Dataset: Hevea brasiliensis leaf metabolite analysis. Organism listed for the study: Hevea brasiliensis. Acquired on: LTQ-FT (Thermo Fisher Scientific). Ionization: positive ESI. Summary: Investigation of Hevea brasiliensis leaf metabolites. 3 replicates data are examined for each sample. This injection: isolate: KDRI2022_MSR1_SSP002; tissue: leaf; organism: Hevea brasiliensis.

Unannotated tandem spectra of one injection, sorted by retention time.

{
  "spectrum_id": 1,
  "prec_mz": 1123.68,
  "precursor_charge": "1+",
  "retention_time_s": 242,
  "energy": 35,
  "mz": [863.57, 994.58, 1037.58, 1065.64, 1066.64, 1095.65, 1105.63],
  "height": [0.03, 0.09, 0.04, 1.00, 0.05, 0.04, 0.26]
}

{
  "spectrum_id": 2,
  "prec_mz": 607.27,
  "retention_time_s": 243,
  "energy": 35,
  "mz": [363.22, 395.22, 396.23, 575.28],
  "height": [0.09, 1.00, 0.10, 0.03]
}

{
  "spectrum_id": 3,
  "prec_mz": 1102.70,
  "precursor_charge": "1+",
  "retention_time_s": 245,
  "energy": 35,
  "mz": [485.26, 486.34, 647.39, 648.30, 665.27, 666.26, 892.46, 1044.42, 1074.50, 1084.53],
  "height": [0.26, 0.29, 0.19, 0.25, 0.88, 1.00, 0.12, 0.33, 0.20, 0.39]
}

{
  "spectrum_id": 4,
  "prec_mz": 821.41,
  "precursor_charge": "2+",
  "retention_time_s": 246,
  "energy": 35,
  "mz": [668.47, 682.49, 803.78, 804.56, 812.38, 813.07, 1133.53, 1169.43, 1226.42, 1246.56],
  "height": [0.67, 1.00, 0.43, 0.80, 0.78, 0.61, 0.49, 0.42, 0.57, 0.42]
}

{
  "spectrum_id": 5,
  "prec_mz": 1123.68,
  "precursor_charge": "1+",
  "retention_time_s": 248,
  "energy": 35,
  "mz": [863.47, 994.58, 1037.63, 1065.63, 1066.64, 1095.73, 1105.64],
  "height": [0.02, 0.08, 0.04, 1.00, 0.04, 0.03, 0.23]
}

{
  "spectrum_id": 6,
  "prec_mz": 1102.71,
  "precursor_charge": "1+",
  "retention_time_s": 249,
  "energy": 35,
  "mz": [485.21, 486.30, 647.31, 648.39, 665.27, 666.25, 892.48, 893.47, 1044.27, 1084.54],
  "height": [0.18, 0.14, 0.24, 0.25, 0.65, 1.00, 0.12, 0.10, 0.26, 0.39]
}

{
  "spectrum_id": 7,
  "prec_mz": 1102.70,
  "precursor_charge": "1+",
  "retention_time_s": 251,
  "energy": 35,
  "mz": [339.29, 485.28, 486.30, 647.33, 648.41, 665.34, 666.34, 1044.65, 1074.58, 1084.63],
  "height": [0.14, 0.16, 0.12, 0.28, 0.22, 0.74, 1.00, 0.32, 0.10, 0.28]
}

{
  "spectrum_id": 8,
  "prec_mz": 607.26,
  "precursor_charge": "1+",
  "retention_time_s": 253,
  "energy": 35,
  "mz": [363.23, 395.23, 396.20, 575.33],
  "height": [0.09, 1.00, 0.08, 0.03]
}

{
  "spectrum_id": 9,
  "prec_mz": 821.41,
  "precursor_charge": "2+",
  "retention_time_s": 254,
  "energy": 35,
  "mz": [668.48, 682.50, 725.10, 738.96, 804.44, 812.73, 1133.50, 1169.47, 1226.48, 1246.62],
  "height": [0.64, 1.00, 0.35, 0.50, 0.71, 1.00, 0.37, 0.35, 0.54, 0.37]
}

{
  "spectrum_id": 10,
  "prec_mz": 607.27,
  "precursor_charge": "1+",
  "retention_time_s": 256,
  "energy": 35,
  "mz": [363.25, 395.22, 396.24, 575.26],
  "height": [0.10, 1.00, 0.11, 0.04]
}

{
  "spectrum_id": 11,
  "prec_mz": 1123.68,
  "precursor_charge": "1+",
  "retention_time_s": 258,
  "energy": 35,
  "mz": [863.51, 994.57, 1037.61, 1065.61, 1066.70, 1095.59, 1105.68],
  "height": [0.02, 0.07, 0.03, 1.00, 0.04, 0.03, 0.24]
}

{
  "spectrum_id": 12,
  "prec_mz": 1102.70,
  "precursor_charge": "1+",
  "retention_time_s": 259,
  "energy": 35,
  "mz": [485.33, 486.41, 607.19, 647.25, 648.44, 665.26, 666.34, 892.25, 1044.36, 1084.62],
  "height": [0.13, 0.26, 0.11, 0.16, 0.23, 0.70, 1.00, 0.18, 0.37, 0.47]
}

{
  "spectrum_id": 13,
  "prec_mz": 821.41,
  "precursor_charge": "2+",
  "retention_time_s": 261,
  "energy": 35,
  "mz": [668.27, 682.48, 803.87, 804.55, 812.70, 1133.56, 1169.48, 1226.48, 1227.57, 1246.67],
  "height": [0.41, 0.95, 0.29, 0.44, 1.00, 0.33, 0.41, 0.48, 0.29, 0.36]
}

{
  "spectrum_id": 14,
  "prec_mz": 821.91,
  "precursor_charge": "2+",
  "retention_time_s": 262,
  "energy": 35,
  "mz": [668.24, 669.01, 677.01, 682.38, 682.99, 738.83, 804.27, 812.42, 813.15, 1226.55],
  "height": [0.49, 0.47, 0.48, 0.73, 0.52, 0.56, 0.77, 0.52, 1.00, 0.51]
}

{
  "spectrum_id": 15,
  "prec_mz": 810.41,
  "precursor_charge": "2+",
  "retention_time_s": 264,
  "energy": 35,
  "mz": [666.03, 680.00, 722.60, 736.56, 788.17, 793.17, 1065.48, 1164.52, 1165.56, 1221.57],
  "height": [0.13, 0.64, 0.16, 1.00, 0.18, 0.08, 0.08, 0.23, 0.09, 0.09]
}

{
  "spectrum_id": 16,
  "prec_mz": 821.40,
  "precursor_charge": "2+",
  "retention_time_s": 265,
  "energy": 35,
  "mz": [668.62, 682.23, 682.97, 739.00, 804.20, 812.43, 813.06, 1169.49, 1226.52, 1246.55],
  "height": [0.63, 0.53, 0.39, 0.47, 0.47, 0.51, 1.00, 0.38, 0.45, 0.34]
}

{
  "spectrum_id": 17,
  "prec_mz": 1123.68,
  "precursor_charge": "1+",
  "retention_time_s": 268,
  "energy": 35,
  "mz": [863.42, 994.58, 1037.62, 1065.62, 1066.62, 1095.63, 1105.66],
  "height": [0.03, 0.07, 0.03, 1.00, 0.04, 0.04, 0.23]
}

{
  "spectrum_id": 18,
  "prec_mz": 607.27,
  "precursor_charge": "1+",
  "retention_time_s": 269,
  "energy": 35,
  "mz": [363.23, 395.24, 396.31, 575.32],
  "height": [0.07, 1.00, 0.09, 0.03]
}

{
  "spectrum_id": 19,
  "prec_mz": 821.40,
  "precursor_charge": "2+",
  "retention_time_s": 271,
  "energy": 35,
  "mz": [668.53, 682.50, 725.27, 739.05, 799.24, 804.25, 812.72, 1169.51, 1226.47, 1246.62],
  "height": [0.72, 1.00, 0.30, 0.33, 0.28, 0.58, 0.99, 0.27, 0.50, 0.32]
}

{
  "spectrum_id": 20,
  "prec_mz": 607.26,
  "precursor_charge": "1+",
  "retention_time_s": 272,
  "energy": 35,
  "mz": [363.28, 395.24, 396.33, 575.27],
  "height": [0.09, 1.00, 0.06, 0.03]
}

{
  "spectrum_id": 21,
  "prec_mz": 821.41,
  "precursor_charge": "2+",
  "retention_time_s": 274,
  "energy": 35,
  "mz": [668.28, 677.05, 682.55, 733.57, 739.15, 804.17, 805.07, 812.72, 1226.44, 1246.53],
  "height": [0.35, 0.26, 0.78, 0.25, 0.39, 0.40, 0.31, 1.00, 0.34, 0.29]
}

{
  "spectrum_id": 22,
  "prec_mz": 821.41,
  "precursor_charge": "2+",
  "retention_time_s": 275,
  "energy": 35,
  "mz": [668.28, 682.48, 739.07, 804.20, 812.38, 813.00, 1133.52, 1169.52, 1226.52, 1246.59],
  "height": [0.50, 0.83, 0.49, 0.67, 0.43, 1.00, 0.41, 0.55, 0.59, 0.51]
}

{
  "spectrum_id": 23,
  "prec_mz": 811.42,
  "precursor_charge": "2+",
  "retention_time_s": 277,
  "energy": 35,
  "mz": [666.18, 680.20, 681.13, 722.79, 736.76, 737.59, 788.28, 793.58, 1164.58, 1165.54],
  "height": [0.15, 0.57, 0.18, 0.12, 1.00, 0.37, 0.21, 0.14, 0.14, 0.21]
}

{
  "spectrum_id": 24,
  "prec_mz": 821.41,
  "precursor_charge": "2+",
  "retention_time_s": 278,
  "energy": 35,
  "mz": [668.25, 677.11, 682.45, 724.98, 739.11, 804.04, 812.74, 1169.58, 1226.53, 1246.64],
  "height": [0.39, 0.29, 1.00, 0.29, 0.63, 0.42, 0.86, 0.45, 0.56, 0.40]
}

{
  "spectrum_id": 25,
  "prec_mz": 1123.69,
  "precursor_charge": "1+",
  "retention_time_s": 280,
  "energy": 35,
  "mz": [863.41, 994.59, 1037.61, 1065.60, 1066.59, 1095.75, 1105.65],
  "height": [0.03, 0.09, 0.04, 1.00, 0.03, 0.04, 0.28]
}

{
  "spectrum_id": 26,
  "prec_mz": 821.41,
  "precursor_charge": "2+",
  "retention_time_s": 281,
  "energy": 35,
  "mz": [668.46, 677.08, 682.23, 682.88, 804.22, 812.71, 1133.52, 1169.49, 1226.52, 1246.55],
  "height": [0.48, 0.34, 0.54, 0.32, 0.52, 1.00, 0.34, 0.40, 0.39, 0.33]
}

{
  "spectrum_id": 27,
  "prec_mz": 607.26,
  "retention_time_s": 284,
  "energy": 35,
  "mz": [363.25, 395.23, 396.20, 575.32],
  "height": [0.10, 1.00, 0.09, 0.04]
}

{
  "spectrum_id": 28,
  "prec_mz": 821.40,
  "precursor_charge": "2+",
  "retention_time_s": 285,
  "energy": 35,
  "mz": [668.47, 682.56, 738.83, 804.72, 812.40, 813.20, 1133.59, 1169.48, 1226.49, 1246.60],
  "height": [0.61, 1.00, 0.38, 0.47, 0.39, 0.67, 0.39, 0.54, 0.56, 0.50]
}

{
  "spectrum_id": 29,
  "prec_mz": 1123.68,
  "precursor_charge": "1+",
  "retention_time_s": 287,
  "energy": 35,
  "mz": [994.56, 1037.59, 1065.59, 1066.54, 1095.65, 1105.63],
  "height": [0.08, 0.04, 1.00, 0.04, 0.03, 0.25]
}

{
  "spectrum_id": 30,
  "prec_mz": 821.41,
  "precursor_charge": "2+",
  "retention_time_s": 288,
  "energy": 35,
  "mz": [668.23, 676.89, 682.44, 733.65, 804.69, 812.65, 1133.51, 1169.45, 1226.51, 1246.60],
  "height": [0.41, 0.32, 1.00, 0.35, 0.52, 0.98, 0.38, 0.38, 0.51, 0.44]
}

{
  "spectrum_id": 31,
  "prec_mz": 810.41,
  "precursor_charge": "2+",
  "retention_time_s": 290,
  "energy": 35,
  "mz": [665.86, 680.03, 722.60, 736.53, 787.89, 788.49, 1065.46, 1164.52, 1165.56, 1221.56],
  "height": [0.10, 0.50, 0.15, 1.00, 0.11, 0.08, 0.08, 0.19, 0.08, 0.10]
}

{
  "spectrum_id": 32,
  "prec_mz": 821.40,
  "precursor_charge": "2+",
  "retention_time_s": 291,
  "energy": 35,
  "mz": [668.40, 682.27, 693.60, 702.12, 739.04, 804.32, 812.80, 1133.59, 1169.57, 1226.49],
  "height": [0.36, 0.44, 0.29, 0.29, 0.33, 0.75, 1.00, 0.34, 0.39, 0.50]
}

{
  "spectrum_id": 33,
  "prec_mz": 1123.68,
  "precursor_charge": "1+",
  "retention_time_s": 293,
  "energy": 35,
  "mz": [863.40, 994.60, 1037.62, 1065.66, 1066.62, 1095.62, 1105.66],
  "height": [0.03, 0.07, 0.04, 1.00, 0.04, 0.04, 0.23]
}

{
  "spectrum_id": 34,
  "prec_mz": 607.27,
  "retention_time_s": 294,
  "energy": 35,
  "mz": [363.23, 395.24, 396.27, 575.12],
  "height": [0.10, 1.00, 0.09, 0.02]
}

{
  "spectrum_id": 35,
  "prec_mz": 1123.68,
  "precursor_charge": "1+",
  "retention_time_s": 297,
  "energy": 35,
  "mz": [994.55, 1037.65, 1065.61, 1066.64, 1095.62, 1105.66],
  "height": [0.07, 0.04, 1.00, 0.04, 0.03, 0.25]
}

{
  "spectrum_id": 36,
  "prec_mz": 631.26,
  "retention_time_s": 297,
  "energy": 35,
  "mz": [333.29, 335.27, 365.30, 387.16, 419.37, 567.18, 599.32],
  "height": [0.02, 0.03, 0.06, 0.05, 0.03, 0.09, 1.00]
}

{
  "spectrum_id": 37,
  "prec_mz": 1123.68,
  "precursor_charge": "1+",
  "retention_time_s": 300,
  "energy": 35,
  "mz": [863.42, 994.61, 1037.70, 1065.63, 1066.64, 1095.64, 1105.66],
  "height": [0.03, 0.07, 0.04, 1.00, 0.04, 0.03, 0.26]
}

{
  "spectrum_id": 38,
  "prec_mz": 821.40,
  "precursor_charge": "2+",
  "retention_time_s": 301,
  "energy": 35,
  "mz": [668.32, 682.44, 738.75, 804.25, 812.46, 813.10, 1133.57, 1169.49, 1226.55, 1246.62],
  "height": [0.44, 1.00, 0.41, 0.57, 0.75, 0.52, 0.40, 0.56, 0.57, 0.49]
}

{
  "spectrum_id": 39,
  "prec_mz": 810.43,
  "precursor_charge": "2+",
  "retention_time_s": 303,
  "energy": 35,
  "mz": [666.04, 679.98, 722.60, 736.51, 788.05, 793.17, 1065.48, 1164.50, 1165.57, 1221.56],
  "height": [0.16, 0.54, 0.15, 1.00, 0.18, 0.10, 0.08, 0.22, 0.06, 0.09]
}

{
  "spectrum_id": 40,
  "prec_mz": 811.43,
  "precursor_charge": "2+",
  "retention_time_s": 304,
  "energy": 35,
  "mz": [666.18, 680.16, 681.06, 722.66, 736.68, 737.53, 788.22, 1164.54, 1165.55, 1222.57],
  "height": [0.13, 0.53, 0.08, 0.12, 1.00, 0.16, 0.18, 0.14, 0.12, 0.06]
}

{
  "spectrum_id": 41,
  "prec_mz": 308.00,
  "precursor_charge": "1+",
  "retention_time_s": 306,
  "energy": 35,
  "mz": [175.09, 180.11, 202.09, 208.06, 209.07, 216.01, 244.04, 245.04, 265.97, 280.01],
  "height": [0.09, 0.03, 0.29, 0.07, 0.10, 0.03, 0.95, 0.13, 0.54, 1.00]
}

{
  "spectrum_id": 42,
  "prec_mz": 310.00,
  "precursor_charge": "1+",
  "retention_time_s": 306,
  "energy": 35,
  "mz": [177.00, 201.95, 203.99, 209.14, 244.06, 245.19, 246.06, 247.12, 267.93, 282.02],
  "height": [0.05, 0.10, 0.19, 0.05, 0.27, 0.07, 0.52, 0.09, 0.55, 1.00]
}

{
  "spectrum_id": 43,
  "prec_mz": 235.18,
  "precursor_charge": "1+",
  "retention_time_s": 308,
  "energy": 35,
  "mz": [86.07],
  "height": [1.00]
}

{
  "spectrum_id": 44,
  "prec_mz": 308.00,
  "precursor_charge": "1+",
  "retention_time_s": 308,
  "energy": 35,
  "mz": [175.02, 180.08, 202.09, 208.11, 209.12, 238.05, 244.04, 245.12, 265.96, 280.03],
  "height": [0.10, 0.03, 0.29, 0.08, 0.09, 0.03, 0.85, 0.13, 0.55, 1.00]
}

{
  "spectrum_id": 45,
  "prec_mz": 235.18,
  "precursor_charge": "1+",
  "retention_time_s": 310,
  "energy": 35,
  "mz": [86.09],
  "height": [1.00]
}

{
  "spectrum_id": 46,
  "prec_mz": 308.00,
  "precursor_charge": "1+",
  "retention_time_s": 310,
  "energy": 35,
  "mz": [174.98, 180.05, 201.99, 208.09, 209.17, 238.08, 244.04, 245.05, 265.94, 279.99],
  "height": [0.10, 0.03, 0.29, 0.07, 0.09, 0.03, 0.90, 0.13, 0.54, 1.00]
}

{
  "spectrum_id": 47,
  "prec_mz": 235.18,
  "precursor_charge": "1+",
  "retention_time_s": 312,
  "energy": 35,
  "mz": [86.09],
  "height": [1.00]
}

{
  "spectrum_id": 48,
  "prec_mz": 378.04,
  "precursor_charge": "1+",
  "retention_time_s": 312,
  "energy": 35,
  "mz": [309.99],
  "height": [1.00]
}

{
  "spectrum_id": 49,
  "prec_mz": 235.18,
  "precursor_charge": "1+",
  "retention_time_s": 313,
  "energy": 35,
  "mz": [86.09],
  "height": [1.00]
}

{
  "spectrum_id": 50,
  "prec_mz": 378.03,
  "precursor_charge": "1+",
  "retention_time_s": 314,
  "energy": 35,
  "mz": [309.95],
  "height": [1.00]
}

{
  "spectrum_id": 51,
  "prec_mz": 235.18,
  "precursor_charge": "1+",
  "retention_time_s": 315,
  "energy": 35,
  "mz": [86.08],
  "height": [1.00]
}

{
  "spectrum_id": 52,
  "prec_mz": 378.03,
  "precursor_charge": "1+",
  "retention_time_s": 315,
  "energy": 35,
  "mz": [309.99],
  "height": [1.00]
}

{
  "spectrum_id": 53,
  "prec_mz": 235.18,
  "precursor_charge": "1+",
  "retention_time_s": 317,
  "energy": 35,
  "mz": [86.10],
  "height": [1.00]
}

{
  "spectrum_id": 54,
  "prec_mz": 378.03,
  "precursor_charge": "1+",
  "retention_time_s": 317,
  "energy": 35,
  "mz": [309.99],
  "height": [1.00]
}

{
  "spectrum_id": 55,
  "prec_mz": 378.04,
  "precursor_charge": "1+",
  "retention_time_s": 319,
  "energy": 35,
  "mz": [309.96],
  "height": [1.00]
}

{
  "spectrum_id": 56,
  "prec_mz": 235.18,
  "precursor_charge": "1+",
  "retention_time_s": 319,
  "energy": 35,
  "mz": [86.10],
  "height": [1.00]
}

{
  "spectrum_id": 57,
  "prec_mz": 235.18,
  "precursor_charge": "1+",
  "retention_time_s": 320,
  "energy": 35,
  "mz": [86.08],
  "height": [1.00]
}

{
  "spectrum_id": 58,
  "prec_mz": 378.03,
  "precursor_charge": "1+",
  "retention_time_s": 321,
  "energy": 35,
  "mz": [309.96],
  "height": [1.00]
}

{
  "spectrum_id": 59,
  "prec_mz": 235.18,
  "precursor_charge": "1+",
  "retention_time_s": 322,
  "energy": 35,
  "mz": [86.13],
  "height": [1.00]
}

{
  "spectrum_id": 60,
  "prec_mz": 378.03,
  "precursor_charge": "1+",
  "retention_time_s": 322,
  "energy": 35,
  "mz": [309.99],
  "height": [1.00]
}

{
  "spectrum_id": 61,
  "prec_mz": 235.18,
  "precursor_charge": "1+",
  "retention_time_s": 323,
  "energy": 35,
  "mz": [86.11],
  "height": [1.00]
}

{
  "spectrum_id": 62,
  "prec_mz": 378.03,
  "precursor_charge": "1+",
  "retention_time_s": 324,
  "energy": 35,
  "mz": [309.95],
  "height": [1.00]
}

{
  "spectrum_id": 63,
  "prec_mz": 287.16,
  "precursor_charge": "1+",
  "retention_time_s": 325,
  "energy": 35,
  "mz": [157.11, 187.20, 200.88, 212.91, 223.13, 241.06, 243.04, 251.02, 255.16, 269.09],
  "height": [0.10, 0.06, 0.04, 1.00, 0.04, 0.05, 0.07, 0.08, 0.04, 0.09]
}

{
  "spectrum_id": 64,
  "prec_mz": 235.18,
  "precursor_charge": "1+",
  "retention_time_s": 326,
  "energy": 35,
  "mz": [86.09],
  "height": [1.00]
}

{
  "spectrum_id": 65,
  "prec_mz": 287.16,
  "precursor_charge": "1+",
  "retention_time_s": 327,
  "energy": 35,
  "mz": [212.85, 243.06, 269.28],
  "height": [1.00, 0.09, 0.04]
}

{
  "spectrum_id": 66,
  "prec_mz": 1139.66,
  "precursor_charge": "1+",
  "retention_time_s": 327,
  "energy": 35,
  "mz": [1010.55, 1053.59, 1081.61, 1111.60, 1121.62],
  "height": [0.05, 0.03, 1.00, 0.03, 0.40]
}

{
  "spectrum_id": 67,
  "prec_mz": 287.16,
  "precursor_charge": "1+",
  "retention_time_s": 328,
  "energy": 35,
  "mz": [125.25, 169.03, 186.91, 212.90, 213.93, 225.13, 240.88, 243.12, 259.31, 269.24],
  "height": [0.09, 0.02, 0.02, 1.00, 0.04, 0.03, 0.03, 0.07, 0.02, 0.04]
}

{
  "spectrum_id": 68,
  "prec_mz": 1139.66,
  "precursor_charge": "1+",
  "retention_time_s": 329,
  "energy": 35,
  "mz": [1010.55, 1053.58, 1081.58, 1082.52, 1111.58, 1121.62],
  "height": [0.04, 0.03, 1.00, 0.02, 0.03, 0.40]
}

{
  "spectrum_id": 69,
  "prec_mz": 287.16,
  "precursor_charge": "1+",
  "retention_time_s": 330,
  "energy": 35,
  "mz": [212.94, 259.16],
  "height": [1.00, 0.03]
}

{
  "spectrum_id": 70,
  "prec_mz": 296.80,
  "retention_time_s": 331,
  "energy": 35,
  "mz": [212.85],
  "height": [1.00]
}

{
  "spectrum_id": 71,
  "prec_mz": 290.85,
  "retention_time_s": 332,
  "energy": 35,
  "mz": [122.97, 206.87],
  "height": [0.03, 1.00]
}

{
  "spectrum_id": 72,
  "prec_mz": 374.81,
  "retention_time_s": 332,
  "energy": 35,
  "mz": [290.77],
  "height": [1.00]
}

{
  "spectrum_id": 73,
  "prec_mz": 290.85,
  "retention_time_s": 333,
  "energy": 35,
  "mz": [122.92, 206.85],
  "height": [0.03, 1.00]
}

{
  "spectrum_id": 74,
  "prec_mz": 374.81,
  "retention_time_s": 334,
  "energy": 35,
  "mz": [290.75],
  "height": [1.00]
}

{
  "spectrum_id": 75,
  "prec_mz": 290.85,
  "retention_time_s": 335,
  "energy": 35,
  "mz": [122.91, 206.86],
  "height": [0.03, 1.00]
}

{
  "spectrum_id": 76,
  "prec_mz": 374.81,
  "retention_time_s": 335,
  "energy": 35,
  "mz": [290.87],
  "height": [1.00]
}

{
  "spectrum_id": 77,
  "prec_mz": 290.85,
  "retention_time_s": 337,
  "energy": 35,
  "mz": [122.93, 206.93],
  "height": [0.03, 1.00]
}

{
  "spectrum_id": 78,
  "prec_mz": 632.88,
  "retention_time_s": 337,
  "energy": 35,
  "mz": [418.62, 419.99, 458.08, 463.14, 464.24, 465.00, 546.85, 548.07, 548.82, 600.24],
  "height": [0.05, 0.08, 0.28, 0.10, 0.06, 0.51, 0.25, 0.18, 1.00, 0.09]
}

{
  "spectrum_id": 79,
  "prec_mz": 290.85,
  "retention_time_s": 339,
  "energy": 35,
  "mz": [123.01, 206.87],
  "height": [0.03, 1.00]
}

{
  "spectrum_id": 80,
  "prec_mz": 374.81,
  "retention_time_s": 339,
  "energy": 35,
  "mz": [198.24, 199.16, 200.23, 212.94, 254.92, 266.93, 284.97, 290.80, 314.90, 356.92],
  "height": [0.16, 0.17, 0.22, 0.26, 0.10, 0.06, 0.07, 1.00, 0.42, 0.38]
}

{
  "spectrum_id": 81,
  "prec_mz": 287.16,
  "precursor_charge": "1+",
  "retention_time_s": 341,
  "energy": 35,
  "mz": [124.14, 125.06, 185.22, 186.15, 197.13, 212.88, 241.18, 243.09, 251.07, 269.19],
  "height": [0.11, 0.23, 0.58, 0.69, 0.13, 0.55, 0.23, 0.35, 1.00, 0.47]
}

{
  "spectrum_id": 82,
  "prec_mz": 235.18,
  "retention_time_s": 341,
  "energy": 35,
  "mz": [86.08],
  "height": [1.00]
}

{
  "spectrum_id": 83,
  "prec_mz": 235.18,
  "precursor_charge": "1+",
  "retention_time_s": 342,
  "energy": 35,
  "mz": [86.10],
  "height": [1.00]
}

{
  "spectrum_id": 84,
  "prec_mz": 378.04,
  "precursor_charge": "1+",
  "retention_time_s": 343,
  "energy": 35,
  "mz": [309.95],
  "height": [1.00]
}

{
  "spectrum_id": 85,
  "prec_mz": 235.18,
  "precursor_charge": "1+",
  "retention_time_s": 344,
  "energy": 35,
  "mz": [86.10],
  "height": [1.00]
}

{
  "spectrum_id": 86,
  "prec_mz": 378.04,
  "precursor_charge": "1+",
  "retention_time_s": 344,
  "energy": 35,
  "mz": [309.98],
  "height": [1.00]
}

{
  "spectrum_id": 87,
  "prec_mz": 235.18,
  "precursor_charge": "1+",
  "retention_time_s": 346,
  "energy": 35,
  "mz": [86.08],
  "height": [1.00]
}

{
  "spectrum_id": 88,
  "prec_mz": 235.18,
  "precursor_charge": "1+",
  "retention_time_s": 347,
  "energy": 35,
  "mz": [86.12],
  "height": [1.00]
}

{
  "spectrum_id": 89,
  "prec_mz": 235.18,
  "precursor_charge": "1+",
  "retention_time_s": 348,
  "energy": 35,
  "mz": [86.08],
  "height": [1.00]
}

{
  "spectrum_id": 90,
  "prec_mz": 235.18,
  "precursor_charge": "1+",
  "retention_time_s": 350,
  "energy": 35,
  "mz": [86.10],
  "height": [1.00]
}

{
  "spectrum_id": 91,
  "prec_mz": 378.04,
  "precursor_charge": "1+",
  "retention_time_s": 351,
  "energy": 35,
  "mz": [309.97],
  "height": [1.00]
}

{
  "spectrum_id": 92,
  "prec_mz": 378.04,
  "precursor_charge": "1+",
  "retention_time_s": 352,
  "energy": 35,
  "mz": [309.97],
  "height": [1.00]
}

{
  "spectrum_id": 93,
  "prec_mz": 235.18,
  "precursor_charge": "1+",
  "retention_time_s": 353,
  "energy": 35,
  "mz": [86.09],
  "height": [1.00]
}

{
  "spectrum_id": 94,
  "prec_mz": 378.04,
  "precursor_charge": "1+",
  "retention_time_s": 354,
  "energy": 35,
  "mz": [309.97],
  "height": [1.00]
}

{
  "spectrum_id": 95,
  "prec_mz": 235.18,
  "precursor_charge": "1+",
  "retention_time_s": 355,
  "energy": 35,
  "mz": [86.10],
  "height": [1.00]
}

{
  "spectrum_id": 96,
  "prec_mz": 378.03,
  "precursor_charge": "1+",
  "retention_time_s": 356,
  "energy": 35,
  "mz": [309.95],
  "height": [1.00]
}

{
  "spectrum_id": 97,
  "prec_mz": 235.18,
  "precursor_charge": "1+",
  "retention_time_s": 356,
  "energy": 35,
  "mz": [86.09],
  "height": [1.00]
}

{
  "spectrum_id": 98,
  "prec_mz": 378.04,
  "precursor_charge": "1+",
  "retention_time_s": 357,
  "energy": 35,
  "mz": [309.97],
  "height": [1.00]
}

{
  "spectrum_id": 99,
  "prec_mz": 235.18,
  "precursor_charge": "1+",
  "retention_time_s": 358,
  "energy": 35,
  "mz": [86.09],
  "height": [1.00]
}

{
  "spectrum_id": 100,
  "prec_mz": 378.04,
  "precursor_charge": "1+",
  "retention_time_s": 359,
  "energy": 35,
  "mz": [309.95],
  "height": [1.00]
}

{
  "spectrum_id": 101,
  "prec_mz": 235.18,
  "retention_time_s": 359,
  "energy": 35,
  "mz": [86.12],
  "height": [1.00]
}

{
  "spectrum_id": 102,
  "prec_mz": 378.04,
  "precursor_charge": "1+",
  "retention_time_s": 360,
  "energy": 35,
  "mz": [309.98],
  "height": [1.00]
}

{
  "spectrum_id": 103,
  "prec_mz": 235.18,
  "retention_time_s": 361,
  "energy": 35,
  "mz": [86.06],
  "height": [1.00]
}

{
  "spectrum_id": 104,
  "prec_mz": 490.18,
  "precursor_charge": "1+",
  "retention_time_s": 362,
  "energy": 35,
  "mz": [148.11, 472.10],
  "height": [1.00, 0.04]
}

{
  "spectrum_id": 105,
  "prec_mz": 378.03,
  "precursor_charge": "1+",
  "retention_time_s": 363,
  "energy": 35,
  "mz": [309.95],
  "height": [1.00]
}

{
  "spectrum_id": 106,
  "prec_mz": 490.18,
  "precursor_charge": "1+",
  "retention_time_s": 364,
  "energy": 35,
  "mz": [148.04, 472.02],
  "height": [1.00, 0.03]
}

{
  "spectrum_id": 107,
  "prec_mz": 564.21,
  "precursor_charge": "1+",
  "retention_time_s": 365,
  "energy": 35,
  "mz": [163.04, 255.03, 324.81, 416.89],
  "height": [0.03, 1.00, 0.03, 0.35]
}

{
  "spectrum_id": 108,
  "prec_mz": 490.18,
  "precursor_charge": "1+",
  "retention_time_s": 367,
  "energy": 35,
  "mz": [148.13, 472.02],
  "height": [1.00, 0.04]
}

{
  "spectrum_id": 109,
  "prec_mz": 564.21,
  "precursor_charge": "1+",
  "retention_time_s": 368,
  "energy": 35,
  "mz": [255.03, 325.00, 416.95, 433.92, 534.53, 542.67, 546.02],
  "height": [1.00, 0.03, 0.27, 0.03, 0.10, 0.03, 0.08]
}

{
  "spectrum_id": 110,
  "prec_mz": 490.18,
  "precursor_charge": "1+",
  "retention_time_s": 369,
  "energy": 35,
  "mz": [148.14, 455.02, 472.08],
  "height": [1.00, 0.03, 0.05]
}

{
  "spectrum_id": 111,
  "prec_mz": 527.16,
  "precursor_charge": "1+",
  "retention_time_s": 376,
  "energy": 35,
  "mz": [347.12, 365.14],
  "height": [0.03, 1.00]
}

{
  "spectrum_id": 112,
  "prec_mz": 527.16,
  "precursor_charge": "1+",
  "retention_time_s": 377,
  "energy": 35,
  "mz": [365.13],
  "height": [1.00]
}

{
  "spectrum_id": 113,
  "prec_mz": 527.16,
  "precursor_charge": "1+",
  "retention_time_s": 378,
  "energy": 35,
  "mz": [365.15],
  "height": [1.00]
}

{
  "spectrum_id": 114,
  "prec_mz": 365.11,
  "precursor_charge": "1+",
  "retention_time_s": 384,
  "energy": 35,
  "mz": [185.04, 203.11],
  "height": [0.66, 1.00]
}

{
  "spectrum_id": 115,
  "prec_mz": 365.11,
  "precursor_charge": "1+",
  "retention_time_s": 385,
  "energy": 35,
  "mz": [185.04, 203.07],
  "height": [0.68, 1.00]
}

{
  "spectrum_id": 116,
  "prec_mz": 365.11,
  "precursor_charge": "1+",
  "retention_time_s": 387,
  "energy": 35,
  "mz": [185.11, 203.05],
  "height": [0.64, 1.00]
}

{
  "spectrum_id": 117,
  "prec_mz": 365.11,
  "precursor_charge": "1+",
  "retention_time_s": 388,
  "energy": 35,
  "mz": [185.04, 203.05],
  "height": [0.66, 1.00]
}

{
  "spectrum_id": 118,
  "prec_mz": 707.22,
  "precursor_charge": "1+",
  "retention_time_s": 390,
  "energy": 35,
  "mz": [364.81, 383.26, 525.36, 526.22, 527.18, 543.61, 544.27, 545.20, 647.40, 689.26],
  "height": [0.05, 0.12, 0.08, 0.02, 0.11, 0.09, 0.06, 1.00, 0.05, 0.02]
}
